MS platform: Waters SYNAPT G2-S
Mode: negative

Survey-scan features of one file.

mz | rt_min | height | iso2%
331.067 | 1.00 | 8.2e2 | -
184.986 | 1.00 | 7.1e2 | -
336.040 | 1.00 | 3.9e2 | -
359.003 | 1.00 | 3.2e2 | -
396.057 | 1.00 | 3.0e2 | -
144.067 | 1.02 | 3.3e3 | -
345.043 | 1.02 | 2.3e3 | -
622.174 | 1.02 | 1.9e3 | -
102.056 | 1.02 | 1.8e3 | -
195.033 | 1.02 | 1.8e3 | -
145.014 | 1.02 | 1.6e3 | -
418.110 | 1.02 | 1.4e3 | -
151.040 | 1.02 | 1.4e3 | -
299.136 | 1.02 | 8.8e2 | -
251.003 | 1.02 | 7.8e2 | -
322.895 | 1.02 | 7.7e2 | -
100.076 | 1.02 | 7.1e2 | -
435.079 | 1.02 | 6.0e2 | -
169.050 | 1.02 | 5.9e2 | -
361.044 | 1.02 | 4.8e2 | -
499.072 | 1.02 | 4.7e2 | -
116.035 | 1.02 | 3.6e2 | -
455.088 | 1.04 | 4.1e3 | -
472.151 | 1.04 | 3.0e3 | -
315.072 | 1.04 | 2.4e3 | -
181.012 | 1.04 | 1.2e3 | -
293.033 | 1.04 | 1.2e3 | -
171.040 | 1.04 | 7.2e2 | -
383.118 | 1.04 | 6.1e2 | -
150.971 | 1.04 | 4.7e2 | -
292.087 | 1.04 | 4.3e2 | -
189.040 | 1.05 | 4.4e3 | -
142.051 | 1.05 | 3.8e3 | -
524.113 | 1.05 | 3.3e3 | -
100.040 | 1.05 | 1.8e3 | -
173.082 | 1.05 | 1.6e3 | -
324.076 | 1.05 | 1.5e3 | -
186.040 | 1.05 | 1.2e3 | -
168.981 | 1.05 | 1.1e3 | -
321.083 | 1.05 | 8.9e2 | -
177.040 | 1.05 | 8.3e2 | -
238.039 | 1.05 | 7.1e2 | -
551.166 | 1.05 | 4.8e2 | -
274.986 | 1.05 | 2.5e2 | -
180.067 | 1.07 | 3.2e3 | -
231.099 | 1.07 | 1.4e3 | -
364.125 | 1.07 | 1.2e3 | -
382.136 | 1.07 | 1.2e3 | -
224.060 | 1.07 | 9.9e2 | -
470.131 | 1.07 | 4.9e2 | -
228.051 | 1.07 | 4.7e2 | -
237.008 | 1.07 | 3.5e2 | -
297.980 | 1.09 | 3.9e3 | -
113.024 | 1.09 | 3.2e3 | -
351.120 | 1.09 | 2.5e3 | -
160.061 | 1.09 | 2.3e3 | -
279.073 | 1.09 | 2.1e3 | -
201.088 | 1.09 | 2.0e3 | -
303.083 | 1.09 | 1.0e3 | -
230.068 | 1.09 | 1.0e3 | -
221.066 | 1.09 | 4.3e2 | -
292.050 | 1.09 | 3.2e2 | -
291.068 | 1.09 | 3.1e2 | -
367.092 | 1.11 | 1.6e3 | -
234.992 | 1.11 | 1.1e3 | -
418.111 | 1.11 | 1.1e3 | -
227.115 | 1.11 | 9.4e2 | -
135.030 | 1.11 | 7.3e2 | -
296.117 | 1.11 | 6.5e2 | -
207.014 | 1.11 | 4.8e2 | -
203.997 | 1.11 | 4.6e2 | -
232.028 | 1.11 | 4.5e2 | -
327.130 | 1.11 | 4.4e2 | -
581.173 | 1.13 | 3.3e3 | -
217.976 | 1.13 | 1.9e3 | -
173.986 | 1.13 | 1.8e3 | -
103.040 | 1.13 | 1.1e3 | -
225.051 | 1.13 | 1.1e3 | -
257.027 | 1.13 | 1.1e3 | -
188.986 | 1.13 | 6.8e2 | -
253.042 | 1.13 | 2.5e2 | -
138.019 | 1.13 | 2.3e2 | -
100.040 | 1.15 | 2.4e3 | -
217.035 | 1.15 | 2.0e3 | -
424.049 | 1.15 | 1.7e3 | -
300.071 | 1.15 | 1.5e3 | -
286.004 | 1.15 | 1.4e3 | -
272.041 | 1.15 | 1.3e3 | -
295.103 | 1.15 | 1.2e3 | -
199.025 | 1.15 | 1.2e3 | -
155.034 | 1.15 | 1.1e3 | -
186.040 | 1.15 | 1.1e3 | -
188.002 | 1.15 | 9.6e2 | -
286.103 | 1.15 | 8.3e2 | -
127.040 | 1.15 | 6.1e2 | -
325.054 | 1.15 | 4.2e2 | -
515.124 | 1.15 | 3.9e2 | -
284.088 | 1.15 | 3.8e2 | -
160.041 | 1.15 | 3.5e2 | -
302.088 | 1.17 | 3.8e3 | -
